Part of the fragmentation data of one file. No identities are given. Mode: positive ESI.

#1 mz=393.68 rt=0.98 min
377.21 100
252.04 46
295.09 36
379.24 34
238.07 30
175.02 29
378.23 26
253.06 23
239.09 20
360.16 19

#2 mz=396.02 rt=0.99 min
380.20 100
239.00 26
253.10 18
378.19 17
381.24 16
238.04 16
379.25 15
368.24 12
240.10 12
363.24 11

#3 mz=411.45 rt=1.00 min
395.23 100
378.22 75
396.23 30
379.27 25
392.26 18
393.27 9
255.03 7
382.33 7
380.26 5
397.27 4

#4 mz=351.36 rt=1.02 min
252.09 100
161.15 95
238.92 80
237.96 66
191.13 49
190.12 46
308.41 45
204.07 38
306.10 35
277.19 31

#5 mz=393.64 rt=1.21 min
377.18 100
252.08 43
295.16 41
379.23 41
238.07 30
175.03 28
378.20 27
239.10 22
253.09 21
230.14 20

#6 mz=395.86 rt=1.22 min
379.25 100
380.24 29
238.11 28
239.13 22
252.11 20
253.09 14
362.26 9
378.30 8
377.32 8
161.08 8

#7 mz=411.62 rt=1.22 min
395.23 100
378.32 72
396.21 27
379.27 23
392.29 13
393.24 7
255.06 7
382.29 6
380.30 5
397.22 5

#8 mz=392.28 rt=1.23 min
377.20 100
295.14 41
252.05 39
174.98 27
378.17 26
253.09 21
238.03 21
239.02 19
230.14 19
360.22 19

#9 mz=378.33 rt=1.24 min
295.14 100
306.13 59
320.11 50
292.11 41
334.10 35
278.09 31
217.05 29
230.13 28
296.01 23
281.14 20

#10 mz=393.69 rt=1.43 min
377.21 100
379.24 48
252.04 46
295.14 43
238.08 36
175.00 29
378.21 28
239.07 24
253.07 24
230.15 19

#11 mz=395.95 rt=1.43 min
380.25 100
379.23 41
239.10 27
238.11 20
253.08 17
378.22 16
381.26 15
252.09 12
368.29 12
240.09 12

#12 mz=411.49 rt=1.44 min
395.20 100
378.29 68
396.22 29
379.27 25
392.24 13
255.07 7
382.30 7
393.21 6
397.23 6
380.29 5

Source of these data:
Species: Streptomyces coelicolor
Instrument: LTQ FT
Preparation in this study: nanoDESI-MS directly from colonies on agar; polar and non-polar extraction solvents; LTQ FT instrument.
Study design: Streptomyces coelicolor colonies on agar were analysed by nanoDESI-MS to test the effect of an actinobacterial signaling metabolite (HYM) compared with untreated controls. Colonies were sampled over several days in polar and non-polar modes.
Method: nanoDESI-MS polar
Material: colony on agar
Treatment: HYM signaling metabolite
Time: day 4
Project: Streptomyces coelicolor vs. bacterial signaling molecules
MassIVE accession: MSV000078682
